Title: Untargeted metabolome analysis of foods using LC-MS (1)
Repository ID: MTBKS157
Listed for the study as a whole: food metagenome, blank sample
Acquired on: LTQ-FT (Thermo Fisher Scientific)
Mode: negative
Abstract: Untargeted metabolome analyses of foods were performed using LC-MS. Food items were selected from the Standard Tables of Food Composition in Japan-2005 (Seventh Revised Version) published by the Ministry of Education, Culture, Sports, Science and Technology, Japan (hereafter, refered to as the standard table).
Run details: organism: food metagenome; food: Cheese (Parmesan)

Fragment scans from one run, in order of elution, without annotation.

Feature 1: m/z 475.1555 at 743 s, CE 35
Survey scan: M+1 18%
226.074;100
248.119;3
146.077;2
208.185;2

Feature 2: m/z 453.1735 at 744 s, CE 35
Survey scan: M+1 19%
335.091;100
417.132;48
333.163;41
395.069;40
393.016;37
337.119;29
277.163;24
415.031;22
275.119;21
226.250;15
212.843;12
407.105;11
377.190;10
154.951;9

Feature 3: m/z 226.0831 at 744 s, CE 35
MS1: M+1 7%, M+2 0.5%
209.081;100
147.098;57
208.076;32
183.125;30
155.000;28
146.010;22
153.982;22
164.982;22
166.033;22
182.115;14
109.999;8
164.034;7
88.999;7
127.948;7

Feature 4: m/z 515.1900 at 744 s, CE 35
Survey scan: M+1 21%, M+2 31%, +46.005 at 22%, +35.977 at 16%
275.155;100
457.324;43
217.120;33
265.126;15
226.093;4
266.227;3

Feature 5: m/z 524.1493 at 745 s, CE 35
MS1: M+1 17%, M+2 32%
226.056;100
284.102;36
466.218;23
297.224;16
488.333;15
306.041;5
275.089;5
217.130;3
208.182;2

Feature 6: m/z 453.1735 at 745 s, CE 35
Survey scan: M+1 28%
335.033;100
394.931;52
226.048;47
417.156;45
415.159;38
393.084;27
336.948;25
332.927;20
277.031;20
274.996;17
217.065;14
406.918;12
154.009;5
225.191;4

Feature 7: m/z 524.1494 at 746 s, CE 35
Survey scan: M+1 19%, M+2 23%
226.038;100
283.977;39
466.199;23
297.153;16
488.354;14
275.116;6
306.153;4
487.729;3
217.122;2

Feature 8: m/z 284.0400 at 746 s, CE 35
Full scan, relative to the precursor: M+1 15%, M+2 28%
226.036;100
248.105;3

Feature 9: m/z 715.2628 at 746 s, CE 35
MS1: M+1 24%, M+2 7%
475.263;100
497.183;36
226.151;32
466.289;31
679.040;7
488.321;4
457.461;3
496.210;2

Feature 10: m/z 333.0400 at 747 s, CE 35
275.137;100
217.089;8
314.294;2

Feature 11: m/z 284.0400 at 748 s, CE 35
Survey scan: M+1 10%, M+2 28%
226.066;100
248.081;2
266.050;2

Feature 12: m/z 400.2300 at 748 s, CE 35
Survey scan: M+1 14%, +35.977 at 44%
285.255;100
284.092;23
382.214;22
383.346;20
267.206;18
358.278;12
364.088;9
268.250;7
130.997;4
243.308;3
365.223;2

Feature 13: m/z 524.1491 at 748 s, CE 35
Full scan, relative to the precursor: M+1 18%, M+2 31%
226.038;100
283.994;35
466.189;26
297.135;24
488.260;22
275.062;5
306.127;4
208.099;3
365.981;2
217.193;2

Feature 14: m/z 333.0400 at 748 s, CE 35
275.042;100
217.120;9
296.187;2

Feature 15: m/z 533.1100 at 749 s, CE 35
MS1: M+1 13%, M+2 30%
226.111;100
497.268;68
475.189;57
284.063;23
277.130;5
514.462;5
417.875;3
457.327;3
306.227;2

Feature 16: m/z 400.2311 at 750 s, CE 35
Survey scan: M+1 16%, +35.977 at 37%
285.226;100
382.260;26
284.102;21
383.308;19
267.233;18
358.267;11
268.225;11
364.008;8
130.976;4
243.238;3
365.211;2

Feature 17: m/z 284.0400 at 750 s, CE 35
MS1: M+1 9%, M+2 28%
226.037;100
266.104;3

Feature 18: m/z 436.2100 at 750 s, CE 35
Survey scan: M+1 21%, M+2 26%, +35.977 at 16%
400.294;100
377.052;12
196.067;12
378.117;11
217.165;9
397.998;7
417.964;6
226.004;4
379.288;3
319.334;3
360.161;3
286.161;3
245.080;2

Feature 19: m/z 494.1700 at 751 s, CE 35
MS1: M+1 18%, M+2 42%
458.198;100
267.159;8
226.053;4
436.992;4
227.159;3

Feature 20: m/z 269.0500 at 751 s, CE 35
233.012;100
210.828;22
225.026;11
208.891;6
152.895;4
207.119;3
143.043;2
150.836;2

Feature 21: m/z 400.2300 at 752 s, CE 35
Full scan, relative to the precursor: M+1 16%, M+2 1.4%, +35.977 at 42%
285.231;100
284.047;25
382.286;25
383.262;20
267.221;18
358.311;13
268.295;10
364.082;7
131.031;3
365.351;3
225.193;2
243.185;2

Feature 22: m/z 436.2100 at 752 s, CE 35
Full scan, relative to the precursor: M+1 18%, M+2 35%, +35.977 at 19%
400.272;100
377.217;11
418.288;10
378.105;9
379.165;6
397.833;4
392.263;3
419.131;2

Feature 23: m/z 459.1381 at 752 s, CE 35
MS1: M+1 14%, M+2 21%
400.287;100
262.154;28
401.294;27
321.874;20
304.020;17
422.231;13
423.127;8
218.096;4
440.242;3
217.108;3
220.035;3
441.285;2
413.035;2

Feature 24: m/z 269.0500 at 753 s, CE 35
233.024;100
210.890;28
225.028;10
208.869;6
150.913;3
143.062;3
207.035;2

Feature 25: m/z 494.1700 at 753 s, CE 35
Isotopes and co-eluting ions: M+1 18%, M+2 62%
458.204;100
267.161;5
437.137;5
436.151;3

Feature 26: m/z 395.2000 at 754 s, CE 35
249.148;100
377.311;59
205.193;45
232.161;34
226.120;30
277.050;10
145.039;6
351.353;5
275.112;5
240.108;4
268.780;4
319.220;3
204.243;3
127.116;2

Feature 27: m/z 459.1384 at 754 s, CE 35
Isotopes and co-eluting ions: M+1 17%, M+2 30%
400.309;100
262.124;42
401.387;27
321.921;26
304.146;21
422.310;14
423.156;9
441.325;3
342.969;3
440.242;3
413.053;2
220.094;2

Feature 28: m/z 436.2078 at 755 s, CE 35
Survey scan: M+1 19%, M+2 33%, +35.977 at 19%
400.252;100
378.298;12
377.317;11
379.171;11
398.013;11
418.069;9
419.205;9
320.118;3
245.103;2
319.001;2
392.095;2

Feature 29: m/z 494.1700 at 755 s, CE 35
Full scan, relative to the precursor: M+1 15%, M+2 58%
458.173;100
437.046;4
436.084;3
435.084;3
267.236;2

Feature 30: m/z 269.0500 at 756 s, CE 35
233.039;100
210.807;39
225.013;12
208.828;9
152.853;8
150.900;4
207.085;3
143.049;2

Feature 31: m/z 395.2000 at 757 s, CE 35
249.082;100
377.314;61
205.171;51
232.198;35
226.148;19
145.034;10
351.294;6
277.064;5
275.042;3
240.162;3
204.178;2
268.930;2

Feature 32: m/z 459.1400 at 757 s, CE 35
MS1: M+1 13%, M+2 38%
400.290;100
262.101;51
322.051;34
304.026;28
401.283;20
422.313;16
423.062;13
321.396;8
441.239;4
440.315;4
343.071;4
413.184;3
326.806;3
220.092;3

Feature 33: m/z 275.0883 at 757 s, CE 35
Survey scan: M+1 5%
217.101;100
257.089;43
146.053;24
127.990;13
239.097;10
214.997;2

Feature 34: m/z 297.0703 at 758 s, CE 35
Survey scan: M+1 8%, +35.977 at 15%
168.018;100
278.994;41
146.036;32
127.996;12
199.101;3
261.151;2

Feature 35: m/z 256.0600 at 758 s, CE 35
212.106;100
219.848;63
118.892;28
238.167;20
196.146;11
198.066;8
201.947;6
128.070;6
194.157;5
100.911;4
209.976;2
166.896;2

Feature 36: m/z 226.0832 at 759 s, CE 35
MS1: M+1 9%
208.111;100
146.027;55
153.997;36
182.098;31
165.078;22
163.853;12
109.960;10
127.939;8
89.010;8
168.054;7
136.970;5
92.950;2

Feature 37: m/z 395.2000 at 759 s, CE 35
249.114;100
377.215;67
205.242;50
232.105;34
226.169;22
145.050;12
351.264;7
277.233;7
268.901;6
319.066;6
359.115;4
266.901;4
275.189;4
240.218;3

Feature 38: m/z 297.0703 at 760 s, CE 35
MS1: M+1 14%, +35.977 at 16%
168.043;100
279.192;39
146.053;37
127.986;19
261.105;3

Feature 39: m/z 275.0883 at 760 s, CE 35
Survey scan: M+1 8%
217.095;100
257.052;81
145.998;46
127.950;28
239.178;21
215.005;3
156.946;3

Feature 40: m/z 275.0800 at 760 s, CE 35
217.195;100
257.148;84
145.966;51
128.035;26
239.143;24
214.987;3
156.970;2

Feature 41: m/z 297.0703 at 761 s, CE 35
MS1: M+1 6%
167.959;100
146.061;34
279.065;33
128.071;15
278.290;4
261.157;3

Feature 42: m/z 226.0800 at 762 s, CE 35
208.018;100
146.005;56
154.088;37
182.125;35
165.016;23
167.969;15
163.895;13
127.981;10
110.024;8
88.959;6
137.065;4

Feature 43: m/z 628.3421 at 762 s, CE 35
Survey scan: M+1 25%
396.382;100
611.373;92
414.385;82
429.436;72
591.968;60
308.158;54
593.365;50
567.494;41
397.321;31
590.199;25
512.697;20
540.444;17
610.407;17
539.476;15

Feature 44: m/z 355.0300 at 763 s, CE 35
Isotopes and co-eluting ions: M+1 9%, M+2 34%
319.089;100
226.061;7
336.156;4
222.110;2

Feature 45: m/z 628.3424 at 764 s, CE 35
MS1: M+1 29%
611.238;100
396.366;94
429.373;91
592.540;69
414.324;47
308.049;42
512.484;36
539.288;34
540.325;29
252.284;27
567.451;21
440.957;20
495.529;20
594.660;18

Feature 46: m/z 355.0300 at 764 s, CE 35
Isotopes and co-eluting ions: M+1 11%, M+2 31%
319.073;100
226.061;6
336.142;3
208.066;2

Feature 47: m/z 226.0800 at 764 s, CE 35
208.042;100
145.980;55
154.008;34
182.154;33
168.029;23
165.073;19
109.996;11
88.889;9
163.965;9
128.071;7
137.040;4

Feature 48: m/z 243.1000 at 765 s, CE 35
225.076;100
128.014;18
113.940;16
181.162;14
199.162;13
185.164;3

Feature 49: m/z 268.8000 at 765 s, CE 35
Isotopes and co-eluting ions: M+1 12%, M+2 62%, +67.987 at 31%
210.850;100
233.008;50
208.897;28
150.839;8
225.042;6
92.870;5
94.924;3
143.064;2

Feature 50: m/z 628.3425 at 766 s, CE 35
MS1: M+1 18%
396.320;100
429.307;78
611.374;64
414.442;61
592.025;57
593.319;43
308.176;41
567.484;32
590.008;27
610.535;26
397.384;21
539.323;18
540.354;13
512.474;11

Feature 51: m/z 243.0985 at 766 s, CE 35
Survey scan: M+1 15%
225.077;100
128.010;18
181.127;16
199.081;16
114.041;16
185.119;3

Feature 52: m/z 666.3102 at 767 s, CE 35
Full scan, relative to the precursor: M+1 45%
537.430;100
630.038;25
273.086;16
519.249;9
493.259;9
409.274;8
622.302;7
347.096;5
475.197;5
607.213;3
619.946;3
648.344;3
497.274;3
627.985;3

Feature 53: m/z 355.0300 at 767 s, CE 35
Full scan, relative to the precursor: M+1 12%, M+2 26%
319.171;100
226.138;5
297.154;2
336.180;2

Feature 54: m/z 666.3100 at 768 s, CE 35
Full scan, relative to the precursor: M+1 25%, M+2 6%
537.368;100
630.139;17
519.205;14
493.282;11
273.075;9
622.496;8
475.238;7
391.092;4
347.095;3
409.436;3
608.451;3
649.349;2

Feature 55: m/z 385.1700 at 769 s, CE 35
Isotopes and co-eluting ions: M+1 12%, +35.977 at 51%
367.285;100
349.243;37
268.823;23
127.983;11
266.805;10
239.222;9
325.133;5

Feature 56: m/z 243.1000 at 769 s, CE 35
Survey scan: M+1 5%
225.161;100
128.021;19
114.034;17
199.148;16
181.087;15
185.081;3

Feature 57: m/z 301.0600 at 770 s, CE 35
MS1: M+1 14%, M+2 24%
265.183;100
243.135;62
149.960;3
226.795;3
283.071;3

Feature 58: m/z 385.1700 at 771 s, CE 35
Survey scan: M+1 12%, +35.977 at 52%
367.229;100
349.190;42
268.858;25
239.114;12
266.904;10
127.941;10
325.262;3
347.073;2

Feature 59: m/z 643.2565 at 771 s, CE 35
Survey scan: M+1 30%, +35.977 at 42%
607.158;100
260.211;59
605.031;25
527.140;20
466.152;17
597.007;13
606.379;13
242.123;10
583.074;7
200.185;7
599.264;7
569.089;6
528.064;6
566.682;5

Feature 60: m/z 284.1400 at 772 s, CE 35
242.097;100
226.044;18
224.113;17
267.127;14
198.114;9
223.190;5
196.059;4
240.162;4

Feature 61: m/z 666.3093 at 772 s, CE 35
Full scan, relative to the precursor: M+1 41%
537.350;100
630.126;40
273.160;15
519.323;12
628.031;11
622.292;7
620.001;6
493.423;6
347.054;5
629.312;5
409.264;4
475.356;4
497.523;3
551.072;3

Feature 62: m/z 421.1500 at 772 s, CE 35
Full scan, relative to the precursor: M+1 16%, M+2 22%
385.257;100
383.053;33
245.079;28
361.163;20
226.039;15
302.928;15
363.223;13
329.154;12
305.124;11
353.099;11
403.130;11
375.118;7
230.057;6
285.152;6

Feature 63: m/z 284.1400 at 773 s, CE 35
242.073;100
224.119;17
267.162;13
198.108;8
226.042;7
223.250;3
240.187;3

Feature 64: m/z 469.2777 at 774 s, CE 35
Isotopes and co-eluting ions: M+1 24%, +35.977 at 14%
323.238;100
242.129;40
451.394;35
305.251;23
224.046;12
206.165;7
198.171;7
425.309;4
433.011;4
180.051;3
431.113;3
408.288;3
452.416;3
226.231;3

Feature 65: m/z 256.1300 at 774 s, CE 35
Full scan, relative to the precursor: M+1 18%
212.148;100
145.036;61
210.179;14
238.139;13
126.943;13
194.183;9
128.071;5
156.179;4
108.951;3
184.173;3
220.153;3
195.238;2

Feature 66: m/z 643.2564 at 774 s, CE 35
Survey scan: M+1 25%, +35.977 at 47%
607.070;100
260.171;33
605.309;15
497.892;14
527.358;11
466.244;7
469.334;5
597.160;4
418.316;4
537.058;3
470.203;3
508.256;3
242.006;3
439.460;3

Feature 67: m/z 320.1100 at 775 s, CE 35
284.213;100
262.186;83
302.131;31
276.227;13
244.175;6
263.099;4
246.281;4
242.192;3
260.009;3

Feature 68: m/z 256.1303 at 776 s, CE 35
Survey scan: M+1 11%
212.096;100
145.035;75
210.084;16
238.077;14
126.969;14
194.068;10
128.058;7
184.179;4
195.134;2
156.073;2
81.917;2
109.016;2

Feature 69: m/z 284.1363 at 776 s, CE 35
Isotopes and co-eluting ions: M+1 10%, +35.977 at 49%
242.112;100
224.114;16
267.142;13
198.155;8
223.259;3
226.104;3
240.229;3

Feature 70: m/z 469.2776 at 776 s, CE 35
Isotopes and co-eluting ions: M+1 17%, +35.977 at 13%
323.256;100
242.164;38
451.355;35
305.202;28
224.135;13
206.102;7
425.465;7
198.198;7
452.359;6
431.285;5
408.417;4
409.410;4
180.121;4
226.207;4

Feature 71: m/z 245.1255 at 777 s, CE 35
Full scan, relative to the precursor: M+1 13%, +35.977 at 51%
203.088;100
228.058;12
184.993;12
159.128;4

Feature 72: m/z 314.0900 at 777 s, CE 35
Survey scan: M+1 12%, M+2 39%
278.127;100

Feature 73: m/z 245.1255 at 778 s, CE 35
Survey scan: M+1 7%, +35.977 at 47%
203.127;100
228.156;12
185.083;11
159.075;4

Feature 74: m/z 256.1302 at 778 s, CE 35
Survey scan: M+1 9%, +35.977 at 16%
212.115;100
145.016;66
127.001;18
210.204;14
238.160;14
194.096;11
127.996;5
184.199;4
195.152;3
156.014;3
108.907;2

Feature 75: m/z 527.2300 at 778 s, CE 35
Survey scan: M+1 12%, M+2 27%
491.090;100
245.164;32
281.083;15
469.364;10

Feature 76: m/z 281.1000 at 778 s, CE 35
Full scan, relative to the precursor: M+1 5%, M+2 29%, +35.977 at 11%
245.141;100

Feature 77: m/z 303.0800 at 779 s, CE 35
245.111;100

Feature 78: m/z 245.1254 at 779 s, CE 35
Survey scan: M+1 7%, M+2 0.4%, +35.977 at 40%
203.074;100
228.059;13
185.151;11
159.127;4

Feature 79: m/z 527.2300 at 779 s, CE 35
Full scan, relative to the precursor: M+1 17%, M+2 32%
491.062;100
245.170;33
280.992;15
469.468;4

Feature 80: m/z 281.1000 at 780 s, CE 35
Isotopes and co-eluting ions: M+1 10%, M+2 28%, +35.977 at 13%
245.103;100

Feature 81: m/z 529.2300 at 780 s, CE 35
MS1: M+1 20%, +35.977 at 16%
491.097;100
492.124;58
245.163;37
283.111;14
493.081;13
246.237;7
282.047;5
281.022;5
469.489;4
470.497;2

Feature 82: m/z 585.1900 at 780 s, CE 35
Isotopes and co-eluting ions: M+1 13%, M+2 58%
549.024;100
513.359;5

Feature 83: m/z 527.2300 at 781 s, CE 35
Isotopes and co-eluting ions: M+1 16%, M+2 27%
491.065;100
245.168;31
280.963;15
469.310;3

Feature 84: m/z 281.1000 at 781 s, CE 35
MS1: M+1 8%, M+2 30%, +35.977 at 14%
245.148;100

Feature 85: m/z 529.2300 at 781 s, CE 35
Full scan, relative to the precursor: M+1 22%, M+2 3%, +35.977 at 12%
491.138;100
492.130;68
245.184;38
493.135;13
283.014;12
246.191;10
282.031;7
469.368;5
280.968;5
470.500;4

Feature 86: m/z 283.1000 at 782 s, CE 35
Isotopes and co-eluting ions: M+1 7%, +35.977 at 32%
245.102;100
247.117;5
153.947;2

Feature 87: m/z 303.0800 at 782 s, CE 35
245.115;100
285.139;2

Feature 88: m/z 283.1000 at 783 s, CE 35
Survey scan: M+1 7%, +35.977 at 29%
245.132;100
247.041;4

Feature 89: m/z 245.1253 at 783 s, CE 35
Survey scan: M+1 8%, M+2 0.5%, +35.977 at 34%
203.078;100
204.083;20
228.117;13
185.119;12
159.129;3
229.171;3
186.137;3

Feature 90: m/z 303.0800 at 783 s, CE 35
245.117;100
285.126;3

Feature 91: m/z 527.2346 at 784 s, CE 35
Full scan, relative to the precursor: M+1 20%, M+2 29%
491.093;100
245.163;39
492.132;27
493.150;20
283.129;16
469.271;6
470.404;5
246.110;4
282.205;4
471.303;3
281.050;3
203.134;3
511.366;3
413.209;2
